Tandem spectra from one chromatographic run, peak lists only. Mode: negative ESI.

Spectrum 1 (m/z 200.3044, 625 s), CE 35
peak,m/z,I %
1,162.8387,100
2,164.8357,84
3,87.0449,3
4,165.8363,2
5,158.1181,2
6,163.8390,2
7,57.0345,1
8,113.0608,1

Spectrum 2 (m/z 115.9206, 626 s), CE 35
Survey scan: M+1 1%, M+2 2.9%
peak,m/z,I %
1,115.9205,100
2,99.9255,6
3,73.0293,5
4,100.9258,1

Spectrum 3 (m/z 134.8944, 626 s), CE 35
peak,m/z,I %
1,134.8944,100
2,99.9255,1

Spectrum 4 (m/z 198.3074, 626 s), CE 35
peak,m/z,I %
1,162.8387,100
2,160.8417,36
3,163.8393,3
4,155.1073,2
5,74.0246,1

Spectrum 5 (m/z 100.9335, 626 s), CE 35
peak,m/z,I %
1,100.9334,100
2,99.9255,2

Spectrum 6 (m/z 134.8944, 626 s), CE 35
peak,m/z,I %
1,99.9257,100
2,93.0457,42
3,94.0298,34
4,93.0673,24

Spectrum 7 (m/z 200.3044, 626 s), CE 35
peak,m/z,I %
1,162.8387,100
2,164.8358,92
3,163.8393,2
4,87.0450,2
5,139.1128,2
6,158.1180,2
7,165.8360,2
8,186.9967,1

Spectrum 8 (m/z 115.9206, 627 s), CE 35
peak,m/z,I %
1,115.9205,100
2,99.9256,5
3,73.0293,5
4,100.9261,1

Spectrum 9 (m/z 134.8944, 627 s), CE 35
peak,m/z,I %
1,134.8945,100
2,99.9255,1
3,63.0058,1
4,75.0087,1

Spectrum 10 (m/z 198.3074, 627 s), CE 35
peak,m/z,I %
1,162.8387,100
2,160.8416,39
3,163.8392,2
4,74.0245,2
5,155.1072,1

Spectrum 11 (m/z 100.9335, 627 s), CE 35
peak,m/z,I %
1,100.9334,100
2,99.9256,2

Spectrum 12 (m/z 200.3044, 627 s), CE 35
peak,m/z,I %
1,162.8387,100
2,164.8357,89
3,165.8364,2
4,87.0450,2
5,163.8388,2
6,158.1183,1
7,99.9258,1
8,114.9842,1
9,183.1020,1
10,119.1053,1

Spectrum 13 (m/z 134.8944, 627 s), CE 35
peak,m/z,I %
1,99.9256,100
2,93.0455,70
3,94.0298,58
4,72.0238,36
5,46.9076,33
6,60.9687,31

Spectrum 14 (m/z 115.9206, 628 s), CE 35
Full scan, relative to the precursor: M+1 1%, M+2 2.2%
peak,m/z,I %
1,115.9205,100
2,73.0293,5
3,99.9256,5

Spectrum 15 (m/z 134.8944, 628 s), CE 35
peak,m/z,I %
1,134.8944,100
2,75.0086,1
3,99.9255,1

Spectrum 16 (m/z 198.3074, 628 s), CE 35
peak,m/z,I %
1,162.8387,100
2,160.8417,40
3,163.8389,2
4,74.0246,2
5,155.1074,1
6,161.8417,1

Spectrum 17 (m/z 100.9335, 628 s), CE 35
peak,m/z,I %
1,100.9334,100
2,99.9256,2

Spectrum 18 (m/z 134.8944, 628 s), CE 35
peak,m/z,I %
1,99.9257,100
2,94.0295,99
3,93.0458,80
4,57.9995,40

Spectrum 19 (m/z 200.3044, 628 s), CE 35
peak,m/z,I %
1,162.8387,100
2,164.8357,91
3,113.0606,2
4,87.0447,1
5,139.1124,1
6,57.0345,1
7,163.8392,1
8,155.1077,1
9,158.1180,1

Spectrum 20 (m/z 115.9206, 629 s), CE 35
peak,m/z,I %
1,115.9205,100
2,99.9256,6
3,73.0294,5
4,99.0085,1

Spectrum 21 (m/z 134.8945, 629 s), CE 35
peak,m/z,I %
1,134.8945,100
2,63.0058,1
3,99.9255,1
4,75.0085,1

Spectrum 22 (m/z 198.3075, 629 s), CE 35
peak,m/z,I %
1,162.8387,100
2,160.8417,38
3,74.0245,2
4,163.8391,2
5,155.1076,1

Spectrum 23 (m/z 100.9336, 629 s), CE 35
peak,m/z,I %
1,100.9334,100
2,99.9257,2

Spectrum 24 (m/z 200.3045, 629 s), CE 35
peak,m/z,I %
1,162.8388,100
2,164.8358,93
3,165.8363,3
4,163.8391,3
5,139.1129,2
6,87.0450,2
7,113.0606,1
8,114.9843,1
9,158.1186,1

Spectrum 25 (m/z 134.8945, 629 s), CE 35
peak,m/z,I %
1,99.9258,100
2,94.0296,35
3,87.9451,28
4,93.0344,26

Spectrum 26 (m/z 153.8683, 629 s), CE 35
peak,m/z,I %
1,153.8684,100
2,87.0032,1

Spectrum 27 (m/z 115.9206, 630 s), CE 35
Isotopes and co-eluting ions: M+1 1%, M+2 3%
peak,m/z,I %
1,115.9206,100
2,73.0294,5
3,99.9256,5

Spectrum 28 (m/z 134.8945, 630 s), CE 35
peak,m/z,I %
1,134.8945,100
2,99.9257,1
3,63.0057,1

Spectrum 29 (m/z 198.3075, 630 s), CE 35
peak,m/z,I %
1,162.8387,100
2,160.8417,40
3,74.0245,1
4,163.8395,1
5,155.1072,1

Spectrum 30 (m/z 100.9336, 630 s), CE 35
peak,m/z,I %
1,100.9334,100
2,99.9256,2

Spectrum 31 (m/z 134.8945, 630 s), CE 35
peak,m/z,I %
1,99.9257,100
2,121.6824,47
3,94.0296,45
4,53.1762,41
5,44.9983,39
6,86.4586,37
7,108.2764,36
8,54.4088,36
9,62.8049,36
10,73.2723,34

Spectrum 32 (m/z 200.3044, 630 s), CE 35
peak,m/z,I %
1,162.8388,100
2,164.8358,95
3,163.8393,3
4,165.8362,2
5,87.0450,2
6,158.1182,2
7,113.0605,2
8,139.1125,1

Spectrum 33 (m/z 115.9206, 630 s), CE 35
peak,m/z,I %
1,115.9206,100
2,73.0294,5
3,99.9256,5

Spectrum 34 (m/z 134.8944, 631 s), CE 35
peak,m/z,I %
1,134.8945,100
2,63.0058,1
3,75.0086,1

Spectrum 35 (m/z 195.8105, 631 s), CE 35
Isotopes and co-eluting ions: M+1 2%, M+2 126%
peak,m/z,I %
1,160.8417,100
2,195.8105,58
3,87.0032,25
4,86.0068,6
5,158.8465,2
6,161.8421,2

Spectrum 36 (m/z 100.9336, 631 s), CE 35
peak,m/z,I %
1,100.9334,100
2,99.9256,1

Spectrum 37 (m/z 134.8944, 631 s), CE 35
peak,m/z,I %
1,99.9256,100
2,93.0454,54
3,94.0296,49
4,75.9625,36
5,78.0465,34

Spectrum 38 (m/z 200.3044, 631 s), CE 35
peak,m/z,I %
1,164.8357,100
2,162.8387,99
3,165.8360,3
4,87.0449,2
5,158.1181,2
6,163.8390,2
7,113.0603,1
8,139.1123,1
9,157.1228,1

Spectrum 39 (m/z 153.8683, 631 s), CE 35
peak,m/z,I %
1,153.8683,100
2,94.9249,1

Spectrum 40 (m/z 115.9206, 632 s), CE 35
peak,m/z,I %
1,115.9205,100
2,99.9255,7
3,73.0293,4
4,100.9257,1

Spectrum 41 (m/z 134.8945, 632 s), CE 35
peak,m/z,I %
1,134.8945,100
2,99.9257,1

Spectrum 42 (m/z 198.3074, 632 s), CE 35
peak,m/z,I %
1,162.8387,100
2,160.8417,40
3,163.8394,2
4,74.0246,2

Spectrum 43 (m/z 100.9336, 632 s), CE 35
peak,m/z,I %
1,100.9334,100
2,99.9257,2

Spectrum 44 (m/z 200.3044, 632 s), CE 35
peak,m/z,I %
1,162.8387,100
2,164.8357,94
3,163.8392,3
4,158.1184,3
5,165.8361,2
6,87.0449,2
7,99.9255,1
8,113.0608,1
9,121.1019,1
10,139.1122,1
11,155.1069,1

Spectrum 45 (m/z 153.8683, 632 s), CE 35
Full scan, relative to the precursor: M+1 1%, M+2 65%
peak,m/z,I %
1,153.8683,100
2,87.0031,1

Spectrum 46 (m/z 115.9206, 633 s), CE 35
peak,m/z,I %
1,115.9205,100
2,99.9256,7
3,73.0293,5

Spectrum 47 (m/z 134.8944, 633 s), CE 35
peak,m/z,I %
1,134.8945,100
2,75.0086,1
3,99.9256,1
4,63.0057,1

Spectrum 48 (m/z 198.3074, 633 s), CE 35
peak,m/z,I %
1,162.8387,100
2,160.8416,33
3,163.8394,2
4,74.0246,1
5,155.1076,1

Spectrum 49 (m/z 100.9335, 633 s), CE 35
peak,m/z,I %
1,100.9334,100
2,99.9257,2

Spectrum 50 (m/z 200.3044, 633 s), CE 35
peak,m/z,I %
1,162.8387,100
2,164.8358,97
3,163.8394,3
4,113.0605,2
5,99.9257,2
6,87.0449,2
7,139.1123,1
8,57.0345,1
9,165.8365,1
10,176.9867,1

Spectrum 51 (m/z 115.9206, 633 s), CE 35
peak,m/z,I %
1,115.9205,100
2,99.9255,6
3,73.0293,5
4,100.9258,1

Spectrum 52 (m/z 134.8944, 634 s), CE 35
peak,m/z,I %
1,134.8945,100
2,75.0086,1
3,63.0058,1
4,99.9257,1

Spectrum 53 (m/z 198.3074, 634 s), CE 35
peak,m/z,I %
1,162.8387,100
2,160.8417,39
3,163.8394,2
4,74.0246,2

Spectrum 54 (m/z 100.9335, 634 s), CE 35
peak,m/z,I %
1,100.9334,100
2,83.9306,1

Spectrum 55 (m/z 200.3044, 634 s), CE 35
peak,m/z,I %
1,162.8387,100
2,164.8358,87
3,165.8363,3
4,158.1184,2
5,87.0449,2
6,163.8390,2
7,139.1125,1
8,58.0527,1
9,75.0084,1

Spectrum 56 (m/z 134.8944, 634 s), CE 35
peak,m/z,I %
1,99.9256,100
2,94.0297,84
3,44.9982,72
4,125.9614,51
5,60.0032,47
6,54.0379,46
7,42.9332,42

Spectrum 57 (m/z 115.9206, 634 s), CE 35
peak,m/z,I %
1,115.9206,100
2,99.9256,6
3,73.0294,4

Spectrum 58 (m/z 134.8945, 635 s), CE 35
peak,m/z,I %
1,134.8945,100
2,75.0086,1
3,63.0058,1
4,99.9257,1

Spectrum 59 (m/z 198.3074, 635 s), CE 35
peak,m/z,I %
1,162.8387,100
2,160.8417,38
3,163.8391,3
4,74.0246,2

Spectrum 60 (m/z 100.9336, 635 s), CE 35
peak,m/z,I %
1,100.9334,100
2,99.9256,3

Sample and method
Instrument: Thermo Orbitrap Exploris 480
Run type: pooled QC
This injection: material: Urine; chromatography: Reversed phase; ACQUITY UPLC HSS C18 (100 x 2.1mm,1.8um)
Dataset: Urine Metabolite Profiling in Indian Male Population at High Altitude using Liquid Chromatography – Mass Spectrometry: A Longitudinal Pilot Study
